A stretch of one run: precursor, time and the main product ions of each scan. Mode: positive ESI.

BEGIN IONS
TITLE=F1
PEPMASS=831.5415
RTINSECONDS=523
104.0766 27
132.0747 13
135.0904 15
161.1085 19
175.1258 9
184.0523 68
241.1781 12
259.1918 12
307.2151 37
308.2190 10
333.2336 55
334.2384 10
828.6369 100
829.6446 79
END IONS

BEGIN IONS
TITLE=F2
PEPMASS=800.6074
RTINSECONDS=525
86.0629 1
104.0762 18
105.0798 1
124.9723 1
132.0751 8
178.0858 2
184.0522 37
185.0558 5
186.0577 1
472.3584 1
544.3627 1
797.6279 3
798.6243 1
800.6071 100
END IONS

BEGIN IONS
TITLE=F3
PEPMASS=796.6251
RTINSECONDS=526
86.0626 1
104.0762 10
124.9721 1
132.0751 4
178.0856 1
184.0524 100
185.0560 6
186.0564 1
491.2592 2
793.4890 12
794.4938 8
796.6239 8
END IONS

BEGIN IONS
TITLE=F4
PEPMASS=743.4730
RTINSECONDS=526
124.9722 2
184.0522 100
185.0555 6
313.2637 3
428.3678 3
491.2586 7
492.2611 2
493.2721 4
681.4839 1
740.4774 2
740.5709 1
741.4679 1
741.5675 1
743.4731 42
END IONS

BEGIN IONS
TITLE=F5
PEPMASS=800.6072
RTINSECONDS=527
86.0626 1
104.0763 20
105.0789 1
124.9721 1
132.0750 8
178.0852 2
184.0524 51
185.0557 7
186.0571 1
472.3600 1
544.3635 1
797.6298 4
798.6307 1
800.6071 100
END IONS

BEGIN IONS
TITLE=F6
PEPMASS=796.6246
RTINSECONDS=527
86.0628 1
104.0761 7
124.9716 1
132.0750 3
184.0523 100
185.0554 7
793.4879 3
794.4921 2
796.6242 8
END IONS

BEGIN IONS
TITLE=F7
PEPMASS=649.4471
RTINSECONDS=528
119.0568 17
133.0745 23
149.0712 15
215.0901 15
267.1585 14
285.1725 30
295.1549 27
313.1699 43
331.1798 40
503.4965 17
521.5082 22
522.5222 30
646.4186 45
647.4302 100
END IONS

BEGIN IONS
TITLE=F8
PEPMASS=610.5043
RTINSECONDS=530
84.9945 11
95.0521 5
109.0710 3
144.0768 4
151.1236 13
175.1258 5
193.1389 7
257.2343 3
295.1779 17
296.1817 5
354.2583 3
355.1793 7
607.3960 3
610.5040 100
END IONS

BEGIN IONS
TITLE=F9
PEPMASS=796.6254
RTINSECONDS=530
86.0626 1
104.0761 7
124.9721 2
132.0750 3
184.0524 100
185.0558 6
796.6249 8
END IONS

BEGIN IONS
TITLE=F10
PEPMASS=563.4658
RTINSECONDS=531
95.0528 6
109.0704 4
121.0728 7
135.0900 12
149.1077 14
159.0929 6
205.1756 5
215.1612 18
233.1728 18
239.2203 5
257.2341 6
307.2147 18
313.2626 100
314.2662 23
END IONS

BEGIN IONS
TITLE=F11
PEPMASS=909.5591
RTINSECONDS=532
104.0767 2
132.0764 1
184.0526 2
313.2641 1
653.3154 3
654.3173 1
659.3633 7
660.3670 2
747.5031 1
748.5123 1
892.6316 1
893.6371 1
907.7746 1
909.5600 100
END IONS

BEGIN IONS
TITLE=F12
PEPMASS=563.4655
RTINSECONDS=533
95.0508 14
109.0709 12
133.0743 9
135.0935 13
147.0911 10
149.1070 17
215.1628 9
233.1730 20
282.2678 17
307.2182 16
310.2979 29
313.2627 100
314.2661 26
561.4057 21
END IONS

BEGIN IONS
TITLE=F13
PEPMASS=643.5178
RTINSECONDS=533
262.2382 61
263.2419 13
280.2502 22
281.2539 4
334.3009 4
339.1833 4
500.4796 94
501.4830 35
502.4882 8
518.4905 100
519.4940 36
520.4997 8
625.5090 4
641.4217 3
END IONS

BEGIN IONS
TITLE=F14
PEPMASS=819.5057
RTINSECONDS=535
104.0759 12
146.9566 9
184.0524 19
517.2748 17
518.2789 6
543.2919 8
635.5363 8
759.5333 26
760.5359 12
798.5914 23
799.5949 15
816.6022 62
817.6053 48
819.5062 100
END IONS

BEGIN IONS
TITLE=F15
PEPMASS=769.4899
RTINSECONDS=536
124.9728 1
184.0523 100
185.0552 5
321.3035 2
339.2822 2
493.2734 5
517.2746 6
518.2770 2
625.5209 12
626.5203 7
627.5239 1
766.5768 4
767.5825 2
769.4891 41
END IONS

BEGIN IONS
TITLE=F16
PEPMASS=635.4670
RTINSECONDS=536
121.0728 65
133.0738 37
147.0933 36
159.0911 33
161.1099 36
173.1113 35
175.1261 34
203.1606 32
331.1797 63
355.1786 43
380.2716 100
632.4545 46
633.4482 50
635.4628 78
END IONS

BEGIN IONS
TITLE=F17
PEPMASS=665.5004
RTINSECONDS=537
129.9753 14
147.9884 90
329.1031 5
357.0991 4
389.1288 4
538.5183 15
539.5223 4
540.4727 87
541.4750 36
542.4805 6
558.4849 87
559.4881 36
560.4941 9
665.5004 100
END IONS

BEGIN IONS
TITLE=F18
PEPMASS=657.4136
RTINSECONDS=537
84.9945 6
311.2125 3
339.1857 3
355.1783 12
356.1843 3
357.1960 3
371.1756 43
372.1786 9
373.1845 3
654.3848 6
654.5662 33
655.4031 4
655.5699 16
657.4139 100
END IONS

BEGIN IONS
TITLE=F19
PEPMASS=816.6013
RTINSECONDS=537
104.0762 16
132.0754 7
146.9564 7
184.0524 19
613.5539 4
635.5386 9
757.5165 6
759.5322 26
760.5359 11
798.5911 30
799.5950 15
800.5962 4
814.6224 5
816.6021 100
END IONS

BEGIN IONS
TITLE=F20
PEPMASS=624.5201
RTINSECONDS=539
84.9944 6
95.0529 3
109.0710 3
165.1411 6
189.1428 3
207.1553 6
262.2389 5
393.9622 3
477.9854 5
540.0041 12
558.0147 4
622.0287 100
622.5031 14
624.5195 57
END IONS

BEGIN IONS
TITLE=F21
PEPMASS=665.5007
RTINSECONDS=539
129.9759 15
147.9882 85
327.2220 5
538.5186 14
539.5208 4
540.4732 91
541.4760 35
542.4794 7
558.4846 99
559.4890 40
560.4891 7
662.4507 4
663.4642 6
665.4998 100
END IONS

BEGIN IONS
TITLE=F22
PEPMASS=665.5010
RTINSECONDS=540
84.9932 4
129.9751 17
147.9883 86
327.2192 7
538.5164 14
539.5228 7
540.4742 88
541.4775 36
542.4800 6
558.4855 88
559.4872 40
560.4885 8
663.4720 5
665.5004 100
END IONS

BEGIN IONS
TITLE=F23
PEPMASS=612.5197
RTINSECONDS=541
84.9944 21
95.0533 3
144.0769 5
177.1422 6
193.1391 2
195.1547 8
239.2207 4
257.2331 5
295.1780 6
297.1939 25
298.1982 5
356.2705 2
610.5041 17
612.5197 100
END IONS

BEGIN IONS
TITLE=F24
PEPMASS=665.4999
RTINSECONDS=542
129.9760 19
147.9887 85
300.2780 6
327.2192 14
538.5188 15
539.5197 5
540.4738 91
541.4766 34
542.4780 6
558.4855 87
559.4877 36
560.4940 6
663.4680 5
665.4998 100
END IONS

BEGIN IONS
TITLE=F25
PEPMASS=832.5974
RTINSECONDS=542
104.0764 38
132.0749 39
184.0521 25
624.4462 19
664.4803 30
665.4909 19
706.4913 28
746.5217 100
747.5251 36
786.5517 20
828.6390 36
829.6424 82
830.6458 34
832.5977 93
END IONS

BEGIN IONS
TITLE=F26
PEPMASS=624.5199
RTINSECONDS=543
84.9947 5
109.0706 3
144.0763 3
165.1408 9
189.1432 4
207.1553 9
262.2391 3
309.1941 3
477.9874 4
540.0049 12
558.0143 4
622.0286 100
622.5035 5
624.5197 78
END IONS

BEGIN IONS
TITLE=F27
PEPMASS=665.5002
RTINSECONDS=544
129.9756 18
147.9885 82
327.2171 10
356.1829 9
357.1887 12
538.5143 16
540.4728 84
541.4760 32
558.4843 95
559.4890 45
560.4913 8
662.5118 7
663.4612 6
665.4992 100
END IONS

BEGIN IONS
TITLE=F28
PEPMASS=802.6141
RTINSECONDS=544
104.0760 16
132.0750 7
178.0857 2
184.0522 10
185.0565 2
800.6069 100
802.6144 14
END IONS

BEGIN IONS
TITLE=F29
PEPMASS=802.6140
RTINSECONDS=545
104.0761 16
105.0795 1
132.0750 7
178.0858 1
184.0524 10
185.0560 2
800.6074 100
802.6150 14
END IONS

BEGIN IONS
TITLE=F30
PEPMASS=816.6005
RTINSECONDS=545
104.0764 13
132.0748 8
146.9568 15
184.0516 26
613.5575 7
635.5380 12
636.5418 6
757.5178 11
759.5334 48
760.5359 23
798.5919 26
799.5960 15
814.6232 5
816.6013 100
END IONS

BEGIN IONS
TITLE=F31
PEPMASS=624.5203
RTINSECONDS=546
84.9943 6
95.0530 3
109.0705 4
165.1409 11
189.1435 5
207.1559 10
309.1937 3
357.1951 4
393.9626 3
477.9856 5
540.0051 12
558.0160 4
622.0289 100
624.5198 85
END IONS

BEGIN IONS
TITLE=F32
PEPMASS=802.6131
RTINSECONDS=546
104.0761 16
105.0793 1
132.0747 7
178.0861 1
184.0524 10
185.0556 1
186.0580 1
472.3600 1
800.6068 100
802.6147 15
END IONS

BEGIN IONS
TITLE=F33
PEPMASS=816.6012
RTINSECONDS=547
86.0626 5
104.0761 14
132.0747 8
146.9569 12
184.0525 23
613.5563 5
635.5388 12
757.5156 8
759.5328 40
760.5383 15
798.5936 26
799.5975 14
814.6120 5
816.6017 100
END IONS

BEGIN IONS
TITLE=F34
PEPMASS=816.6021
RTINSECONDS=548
104.0763 21
132.0748 9
146.9567 12
184.0523 28
635.5398 13
636.5415 5
745.4890 6
757.5158 7
759.5328 43
760.5351 19
798.5900 28
799.5955 13
814.5973 9
816.6022 100
END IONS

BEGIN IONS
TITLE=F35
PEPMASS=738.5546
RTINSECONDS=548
184.0520 100
243.1950 27
260.2225 86
261.2258 19
278.2338 18
280.2514 57
309.2310 20
361.2644 18
376.3123 35
394.3240 17
522.4659 25
540.4771 30
558.4868 41
559.4872 19
END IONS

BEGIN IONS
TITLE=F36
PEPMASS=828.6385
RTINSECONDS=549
104.0760 17
132.0747 12
184.0524 21
544.3822 4
624.4529 7
665.4863 4
666.4603 5
706.4909 20
707.4946 7
746.5223 7
760.5387 3
814.5894 4
826.6166 14
828.6386 100
END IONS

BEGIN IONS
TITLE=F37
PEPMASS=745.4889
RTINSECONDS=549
86.0624 2
124.9720 2
184.0524 100
185.0558 7
186.0562 1
369.2905 1
428.3681 12
429.3716 3
493.2748 12
494.2789 4
495.2845 1
742.5809 2
743.5781 2
745.4890 50
END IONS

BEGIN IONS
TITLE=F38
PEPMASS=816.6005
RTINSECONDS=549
104.0761 17
132.0755 8
146.9566 13
184.0524 27
499.3352 12
613.5560 7
635.5390 15
757.5168 8
759.5320 52
760.5357 18
798.5917 27
799.5984 16
814.5912 13
816.6023 100
END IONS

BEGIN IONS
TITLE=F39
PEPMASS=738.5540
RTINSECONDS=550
182.0372 4
184.0526 100
185.0535 4
260.2227 16
280.2501 8
361.2661 16
362.2674 5
428.3694 7
522.4614 5
540.4792 5
558.4866 5
613.5557 9
679.4691 7
738.5507 5
END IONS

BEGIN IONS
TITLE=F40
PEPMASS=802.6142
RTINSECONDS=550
104.0764 15
132.0749 7
178.0856 2
184.0523 13
185.0560 2
186.0565 1
800.6068 100
802.6151 15
END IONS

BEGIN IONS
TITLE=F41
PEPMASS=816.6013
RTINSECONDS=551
86.0626 6
104.0760 26
132.0749 12
146.9564 16
184.0523 26
499.3357 13
635.5383 13
757.5176 8
759.5322 46
760.5373 22
798.5927 27
799.5944 14
814.5875 24
816.6020 100
END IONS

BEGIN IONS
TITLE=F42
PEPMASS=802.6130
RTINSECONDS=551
104.0760 17
105.0795 1
132.0752 7
178.0868 1
184.0524 14
185.0561 2
186.0576 1
800.6071 100
802.6147 15
END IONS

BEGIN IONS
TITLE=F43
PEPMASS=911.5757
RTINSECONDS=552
104.0759 5
132.0738 2
184.0520 4
313.2616 1
639.2795 1
655.3330 3
659.3630 6
660.3689 1
745.4840 2
746.4909 1
749.5249 1
892.6353 1
909.6034 2
911.5764 100
END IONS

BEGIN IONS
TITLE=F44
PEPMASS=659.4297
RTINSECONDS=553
177.0693 5
355.1795 100
356.1831 27
357.1905 6
500.4757 9
501.4830 4
518.4903 9
519.4921 5
641.4407 7
656.4562 3
656.5471 20
657.4618 8
657.5507 11
659.4299 37
END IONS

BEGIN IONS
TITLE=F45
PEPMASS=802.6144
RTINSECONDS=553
104.0760 16
132.0749 8
178.0863 2
184.0523 14
185.0550 2
186.0571 1
472.3613 1
800.6072 100
802.6149 15
END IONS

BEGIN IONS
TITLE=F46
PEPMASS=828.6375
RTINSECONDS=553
104.0759 19
132.0748 12
184.0525 27
355.1813 3
544.3772 4
624.4450 4
625.4559 3
666.4574 13
667.4606 3
706.4890 21
707.4950 6
814.5914 4
826.6116 14
828.6378 100
END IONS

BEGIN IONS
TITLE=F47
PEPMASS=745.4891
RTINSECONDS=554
86.0627 1
124.9718 2
184.0523 100
185.0553 6
313.2625 2
428.3685 8
429.3715 3
489.2436 7
490.2480 2
497.3054 16
498.3099 5
742.5756 2
743.4905 1
745.4885 86
END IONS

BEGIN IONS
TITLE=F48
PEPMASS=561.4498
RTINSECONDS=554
95.0530 6
121.0722 5
133.0743 19
145.0757 6
147.0922 13
213.1451 21
219.0803 6
231.1566 21
305.1988 14
309.2323 8
313.2633 100
314.2665 15
501.3500 10
559.5174 7
END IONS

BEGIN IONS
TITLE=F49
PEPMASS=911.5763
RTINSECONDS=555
104.0760 1
313.2613 1
655.3315 2
656.3351 1
659.3627 6
660.3643 2
661.3714 1
749.5231 1
911.5760 100
END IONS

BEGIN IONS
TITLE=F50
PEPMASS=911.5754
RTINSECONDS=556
104.0762 1
313.2621 1
314.2660 1
655.3309 3
656.3333 1
659.3622 6
660.3675 2
749.5184 1
911.5756 100
END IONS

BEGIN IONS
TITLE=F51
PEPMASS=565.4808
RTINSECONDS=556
95.0532 6
109.0707 5
123.0891 4
217.1757 5
235.1887 4
239.2199 5
257.2339 5
309.2314 21
310.2345 5
313.2628 100
314.2661 23
315.2686 4
547.4726 5
548.4731 4
END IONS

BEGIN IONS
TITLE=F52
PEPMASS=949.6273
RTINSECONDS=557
145.0238 1
163.0347 2
217.1791 2
235.1886 5
239.2202 2
309.2314 22
310.2354 4
313.2632 100
314.2665 21
315.2708 2
547.4709 15
548.4759 6
549.4795 2
947.5832 1
END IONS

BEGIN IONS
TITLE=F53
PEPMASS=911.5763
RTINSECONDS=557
104.0768 2
132.0738 1
184.0529 2
313.2630 1
339.1828 1
497.3104 1
655.3348 3
656.3292 1
659.3634 7
660.3651 2
661.3654 1
749.5241 1
909.6171 1
911.5757 100
END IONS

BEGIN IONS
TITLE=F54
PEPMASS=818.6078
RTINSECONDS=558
104.0762 23
132.0749 12
146.9565 15
184.0525 29
635.5366 14
636.5424 9
759.5320 56
760.5350 28
761.5389 8
798.5920 25
799.5946 14
815.5895 22
816.6006 100
818.6072 53
END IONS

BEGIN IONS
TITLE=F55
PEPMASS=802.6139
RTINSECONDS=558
104.0760 17
132.0752 8
178.0847 2
184.0521 11
185.0558 3
186.0581 1
800.6071 100
802.6135 15
END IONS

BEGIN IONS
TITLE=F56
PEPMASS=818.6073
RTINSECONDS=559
104.0761 23
132.0749 9
146.9566 15
184.0526 30
613.5576 8
635.5381 16
636.5428 8
759.5342 53
760.5341 25
798.5908 26
799.5929 15
815.5865 27
816.5999 100
818.6073 54
END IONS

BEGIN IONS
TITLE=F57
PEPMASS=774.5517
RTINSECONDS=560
184.0524 16
185.0574 1
346.2625 2
494.3039 1
612.5001 2
613.5004 1
771.5051 2
771.5613 2
772.5076 1
772.5551 1
772.6260 1
774.5526 100
END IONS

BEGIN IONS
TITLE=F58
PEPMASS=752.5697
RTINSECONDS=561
81.0351 20
179.1579 26
257.2120 85
258.2148 18
274.2397 53
275.2254 37
280.2507 100
281.2538 24
376.3130 33
394.3247 24
536.4795 19
554.4915 77
555.4944 31
572.5023 43
END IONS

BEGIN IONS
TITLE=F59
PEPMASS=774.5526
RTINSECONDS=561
184.0524 12
185.0556 1
346.2637 2
612.4969 2
613.5010 1
771.5112 1
771.5610 2
772.5120 1
772.5726 1
772.6199 1
774.5519 100
END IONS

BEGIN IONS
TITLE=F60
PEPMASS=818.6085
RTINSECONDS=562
104.0763 22
132.0746 11
146.9567 15
184.0524 49
613.5563 7
635.5399 12
759.5316 51
760.5355 25
761.5380 6
798.5934 25
799.5957 14
815.5880 30
816.6006 100
818.6074 53
END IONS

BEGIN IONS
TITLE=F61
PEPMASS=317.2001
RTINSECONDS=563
105.0395 73
107.0547 65
109.0340 85
119.0570 82
123.0519 77
133.0750 72
145.0757 76
147.0919 69
157.0773 66
159.0933 97
161.0727 100
189.1069 85
253.1791 79
317.2000 67
END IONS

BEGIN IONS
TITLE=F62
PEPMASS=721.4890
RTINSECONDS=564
104.0756 4
132.0750 2
184.0524 35
185.0565 2
285.2306 3
469.2738 16
470.2734 4
493.2737 6
494.2728 2
577.5540 3
718.4999 2
718.5604 2
719.4973 3
721.4885 100
END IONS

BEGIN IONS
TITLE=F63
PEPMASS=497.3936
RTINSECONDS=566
107.0542 1
177.0684 1
181.0612 1
235.1157 1
251.1118 1
253.0247 1
309.0943 1
310.1001 1
365.1596 2
494.4848 1
494.5591 1
495.2500 2
495.2856 1
497.3935 100
END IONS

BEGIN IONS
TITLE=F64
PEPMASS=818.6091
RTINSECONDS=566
104.0763 20
132.0747 8
146.9565 15
184.0523 100
613.5557 7
635.5388 12
636.5383 8
759.5340 46
760.5347 24
798.5936 22
799.5985 14
815.5850 24
816.6023 75
818.6071 48
END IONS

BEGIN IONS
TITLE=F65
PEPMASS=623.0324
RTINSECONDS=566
289.9302 5
331.9422 6
351.9521 7
355.1797 11
393.9628 18
413.9678 10
415.9673 10
455.9830 14
475.9896 17
477.9864 29
540.0039 82
541.0070 11
558.0143 27
623.0314 100
END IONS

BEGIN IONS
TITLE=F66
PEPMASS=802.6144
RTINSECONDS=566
104.0760 16
105.0791 1
132.0749 8
178.0873 1
184.0522 13
185.0552 3
186.0571 2
415.3141 1
472.3622 1
799.6353 1
800.6069 100
802.6149 17
END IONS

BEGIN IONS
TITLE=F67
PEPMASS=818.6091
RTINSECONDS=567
104.0758 17
132.0753 10
146.9571 13
184.0522 100
185.0551 7
613.5571 7
635.5372 13
759.5338 48
760.5353 20
798.5964 24
799.5973 12
815.5771 25
816.6010 69
818.6090 44
END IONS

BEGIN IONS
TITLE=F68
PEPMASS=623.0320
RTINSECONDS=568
289.9319 5
331.9426 8
351.9498 7
373.9569 5
393.9624 14
413.9699 9
415.9661 10
455.9839 11
475.9890 17
477.9859 28
540.0036 82
541.0041 8
558.0154 23
623.0323 100
END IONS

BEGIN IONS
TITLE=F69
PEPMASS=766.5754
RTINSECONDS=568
146.9568 16
184.0526 100
321.3051 29
322.3098 7
361.2668 12
561.5251 7
583.5032 7
625.5161 8
707.4986 35
708.5018 14
709.5154 12
763.5467 5
764.5780 9
766.5756 27
END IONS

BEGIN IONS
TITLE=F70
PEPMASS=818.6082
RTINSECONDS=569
104.0762 17
146.9567 16
184.0526 100
185.0555 7
613.5557 7
635.5374 16
747.5057 7
759.5325 51
760.5361 23
798.5966 23
799.5987 14
815.5800 19
816.6022 68
818.6083 49
END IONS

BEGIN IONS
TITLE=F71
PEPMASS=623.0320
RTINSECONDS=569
331.9437 11
351.9493 6
355.1801 7
357.1958 12
393.9637 19
413.9735 10
415.9664 9
455.9848 17
475.9908 16
477.9858 31
540.0043 85
541.0082 8
558.0166 25
623.0323 100
END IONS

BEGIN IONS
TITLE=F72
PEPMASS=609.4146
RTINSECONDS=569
84.9944 11
95.0529 4
144.0771 4
177.1416 8
195.1536 8
297.1937 23
338.1752 9
339.1817 5
355.1788 100
356.1829 15
357.1896 3
371.1749 5
607.4191 5
609.4147 20
END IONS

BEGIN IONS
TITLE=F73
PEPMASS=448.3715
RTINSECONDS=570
139.0453 9
153.0280 7
159.0888 8
165.0672 25
173.1117 8
179.0465 10
179.1221 9
184.0518 20
205.1002 8
289.2362 8
445.3084 9
446.2049 7
446.3723 11
448.3708 100
END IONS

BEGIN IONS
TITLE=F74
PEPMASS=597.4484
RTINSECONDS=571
109.0699 1
161.1097 1
283.1848 1
315.1870 1
323.1812 1
339.1841 8
340.1895 2
341.1991 20
342.2036 5
343.2138 8
344.2191 2
594.4208 5
595.4326 42
597.4481 100
END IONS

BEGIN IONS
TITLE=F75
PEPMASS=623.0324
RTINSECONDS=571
331.9427 8
351.9527 8
355.1796 26
393.9647 17
413.9709 12
415.9661 10
455.9832 19
475.9881 19
477.9852 28
518.3511 8
540.0052 80
541.0093 10
558.0158 22
623.0322 100
END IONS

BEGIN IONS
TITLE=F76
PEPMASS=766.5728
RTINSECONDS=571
146.9560 24
184.0523 100
321.3054 33
322.3117 7
361.2645 14
375.2456 11
561.5190 10
584.5107 7
625.5162 7
707.4982 37
708.5047 20
709.5158 16
764.5631 11
766.5764 31
END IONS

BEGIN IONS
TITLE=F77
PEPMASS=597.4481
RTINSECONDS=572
163.0502 1
165.0682 1
323.1873 1
339.1834 2
341.1986 10
342.2008 2
343.2148 2
443.3055 1
594.4199 3
595.4318 20
597.4485 100
END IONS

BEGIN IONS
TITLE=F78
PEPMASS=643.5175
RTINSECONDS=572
262.2388 67
263.2420 11
264.2541 19
280.2502 31
337.1662 10
339.1837 13
500.4799 95
501.4834 38
502.4927 32
518.4904 100
519.4947 37
520.5049 35
641.4240 19
641.4721 23
END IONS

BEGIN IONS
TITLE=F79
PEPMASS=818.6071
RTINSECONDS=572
104.0767 20
132.0754 12
146.9574 17
184.0523 100
635.5378 22
747.5026 24
759.5318 61
760.5348 31
761.5407 12
798.5934 28
799.5990 19
815.5793 31
816.6002 95
818.6075 75
END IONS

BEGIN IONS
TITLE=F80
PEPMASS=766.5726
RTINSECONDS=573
146.9561 19
184.0523 100
321.3054 21
322.3060 9
359.2489 8
361.2661 13
375.2433 9
561.5251 10
625.5198 8
707.5000 40
708.5038 21
709.5116 20
764.5714 17
766.5747 31
END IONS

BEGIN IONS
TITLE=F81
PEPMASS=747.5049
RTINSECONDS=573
184.0524 45
185.0560 3
239.2220 1
313.2626 2
428.3686 5
429.3713 1
491.2584 7
492.2610 2
497.3056 18
498.3105 5
499.3140 1
744.5922 3
745.5920 2
747.5043 100
END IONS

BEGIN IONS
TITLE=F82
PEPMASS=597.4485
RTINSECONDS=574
283.1754 1
337.1661 1
338.1701 1
339.1830 5
340.1849 1
341.1986 9
342.2010 3
343.2154 3
355.1734 1
443.3094 1
593.4189 1
594.4207 21
595.4314 22
597.4481 100
END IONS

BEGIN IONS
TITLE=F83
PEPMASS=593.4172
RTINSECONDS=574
93.0376 2
157.0792 2
173.1108 1
317.2002 3
337.1658 10
338.1712 2
339.1823 7
340.1884 2
341.1997 7
355.1791 5
590.4558 2
591.4027 6
591.4581 3
593.4172 100
END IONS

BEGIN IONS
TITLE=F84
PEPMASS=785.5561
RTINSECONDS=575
135.0907 5
149.1087 6
184.0523 22
205.1758 3
215.1618 10
233.1731 13
234.1758 3
239.2209 4
307.2150 25
308.2187 6
313.2628 100
314.2664 23
545.4535 10
546.4563 4
END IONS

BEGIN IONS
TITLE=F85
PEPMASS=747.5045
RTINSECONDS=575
86.0627 1
124.9723 2
184.0523 96
185.0554 6
313.2632 2
428.3684 10
429.3718 3
491.2584 9
492.2623 2
497.3065 19
498.3092 5
744.5911 5
745.5942 3
747.5047 100
END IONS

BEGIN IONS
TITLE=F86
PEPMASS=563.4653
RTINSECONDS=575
95.0537 9
109.0711 11
135.0908 16
149.1079 13
215.1622 27
233.1744 19
282.2669 8
307.2165 18
310.2987 9
313.2623 100
314.2685 26
431.3436 7
561.4114 13
561.4453 18
END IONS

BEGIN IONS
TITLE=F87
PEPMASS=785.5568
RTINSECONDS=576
135.0913 8
149.1058 6
184.0522 87
185.0565 6
215.1612 11
233.1737 11
307.2146 21
308.2211 6
313.2627 100
314.2679 18
545.4551 8
782.5696 8
783.6041 7
785.5673 8
END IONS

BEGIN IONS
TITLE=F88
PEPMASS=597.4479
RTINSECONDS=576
84.9937 3
145.0779 3
177.0673 3
299.1879 2
339.1835 12
341.1991 21
342.2020 5
343.1750 3
343.2130 11
579.4368 3
594.4193 36
595.3075 3
595.4325 59
597.4471 100
END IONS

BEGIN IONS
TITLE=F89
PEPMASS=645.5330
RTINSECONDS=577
262.2383 47
263.2415 12
264.2542 85
265.2570 16
280.2505 47
500.4798 64
501.4832 22
502.4951 100
503.4989 37
518.4903 62
519.4949 21
520.5057 93
521.5090 37
643.4346 21
END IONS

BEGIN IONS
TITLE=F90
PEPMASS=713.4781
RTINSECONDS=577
168.0456 7
184.0523 44
330.2698 20
331.2724 7
336.3147 6
352.3136 4
355.1794 100
356.1820 21
428.3690 9
710.6344 6
711.4681 4
711.5193 5
711.6325 4
713.4775 16
END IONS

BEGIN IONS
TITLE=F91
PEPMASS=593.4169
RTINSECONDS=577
105.0401 1
107.0539 1
133.0741 1
147.0906 1
159.0952 1
337.1667 7
339.1831 8
340.1935 1
341.1983 3
355.1820 2
497.2718 2
590.4435 3
591.4116 5
593.4165 100
END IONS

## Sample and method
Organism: Lobophytum sp.
Acquired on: maXis
Study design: Extracts of soft corals of the genus Lobophytum collected at Sabang Island were profiled by LC-MS/MS for diterpenes (cembranoids) and analysed by molecular networking.
Material: soft coral extract
Data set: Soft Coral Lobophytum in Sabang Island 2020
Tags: Soft Coral, Diterpene, Cembranoids
Repository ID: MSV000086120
